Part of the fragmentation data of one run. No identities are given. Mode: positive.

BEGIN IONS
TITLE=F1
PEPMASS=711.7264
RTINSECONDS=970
665.341 54
664.431 129
431.281 45
430.269 174
429.280 999
387.200 189
372.200 72
371.242 396
329.188 146
END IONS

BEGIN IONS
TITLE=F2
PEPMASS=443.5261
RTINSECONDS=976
427.282 148
426.118 63
425.385 81
424.142 107
412.209 76
408.247 69
400.242 72
387.255 72
385.288 161
344.140 108
330.149 117
315.191 94
301.170 100
271.071 104
262.115 178
261.096 999
226.766 76
215.127 63
201.124 107
191.099 64
176.115 96
173.053 70
END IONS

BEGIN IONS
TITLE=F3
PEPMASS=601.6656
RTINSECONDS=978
599.634 126
599.380 221
592.188 116
585.341 157
584.414 172
583.454 310
583.090 200
575.386 136
557.340 227
556.457 119
555.246 137
513.146 112
459.368 331
429.238 181
416.200 111
415.197 592
350.196 205
349.175 999
319.177 216
317.156 138
283.246 113
264.995 131
END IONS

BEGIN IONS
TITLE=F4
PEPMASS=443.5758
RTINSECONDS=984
427.245 61
426.288 75
425.251 91
417.301 58
415.306 58
403.027 56
399.351 139
398.994 49
397.275 50
395.290 66
382.228 56
368.005 70
308.866 170
307.067 78
306.800 67
295.089 65
275.141 120
262.060 70
261.086 999
232.178 54
218.131 67
160.979 58
END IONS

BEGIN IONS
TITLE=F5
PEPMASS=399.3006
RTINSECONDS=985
397.274 261
394.928 132
383.351 203
382.193 176
381.227 286
381.025 326
379.216 270
369.168 178
355.143 153
352.375 130
346.084 141
328.288 226
327.275 304
299.176 341
298.028 168
271.153 307
240.143 165
218.039 161
217.103 999
199.020 195
147.134 134
132.991 179
END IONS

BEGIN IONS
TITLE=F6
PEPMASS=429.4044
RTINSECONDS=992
427.318 187
411.242 467
410.297 310
409.356 179
393.803 187
367.350 142
356.328 163
343.262 171
342.393 137
330.302 152
324.332 146
317.116 295
312.235 144
311.292 750
309.246 459
270.116 140
262.026 213
261.124 999
226.792 224
174.961 184
165.100 427
163.066 150
END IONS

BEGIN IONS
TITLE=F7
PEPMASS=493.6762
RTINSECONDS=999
476.378 57
475.345 196
382.260 202
381.238 999
279.151 45
270.101 53
269.096 110
261.208 49
243.146 63
END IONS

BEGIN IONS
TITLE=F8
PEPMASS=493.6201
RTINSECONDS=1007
483.152 48
477.252 43
475.423 84
475.108 83
431.004 63
382.321 154
381.230 999
323.701 43
269.128 156
261.183 71
243.159 60
END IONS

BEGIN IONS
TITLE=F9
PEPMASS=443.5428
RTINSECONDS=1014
427.127 85
426.318 221
424.505 93
424.239 74
423.265 89
420.251 85
402.141 92
399.254 145
398.096 78
397.106 95
379.454 67
373.165 131
364.147 65
311.210 65
308.853 136
306.843 75
306.303 65
271.078 157
262.126 162
261.090 999
226.866 64
139.045 74
END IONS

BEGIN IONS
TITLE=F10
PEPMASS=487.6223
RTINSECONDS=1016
485.288 161
473.334 55
471.298 134
470.402 52
470.204 62
469.255 93
468.398 67
444.374 58
443.314 95
442.220 100
441.199 194
399.243 49
359.182 50
352.822 54
344.171 62
315.163 106
306.085 171
305.122 999
293.196 51
283.303 50
273.104 52
209.030 64
END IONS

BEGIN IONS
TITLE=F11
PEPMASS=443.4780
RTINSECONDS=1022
427.481 135
427.220 109
425.238 244
422.208 55
399.174 103
389.247 100
374.890 56
373.189 58
359.176 88
336.147 71
332.959 72
331.054 76
325.148 88
314.366 57
308.785 75
306.731 165
303.142 95
295.066 82
262.081 241
261.087 999
226.870 115
150.991 58
END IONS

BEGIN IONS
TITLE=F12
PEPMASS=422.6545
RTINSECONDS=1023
377.249 70
351.280 64
350.288 78
337.242 233
336.240 999
322.266 143
195.064 182
148.114 96
134.112 76
END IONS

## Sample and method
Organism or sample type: Fungi
Instrument: amaZon X
Study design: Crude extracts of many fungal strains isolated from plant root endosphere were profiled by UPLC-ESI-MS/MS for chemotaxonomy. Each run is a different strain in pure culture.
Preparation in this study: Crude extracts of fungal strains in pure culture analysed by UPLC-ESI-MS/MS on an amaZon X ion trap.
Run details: method: UPLC-ESI-MS/MS, amaZon X; material: crude extract of pure fungal culture; setting: root endosphere isolate
Title: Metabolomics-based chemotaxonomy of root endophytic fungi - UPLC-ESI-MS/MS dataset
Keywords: Endophytes, Fungi
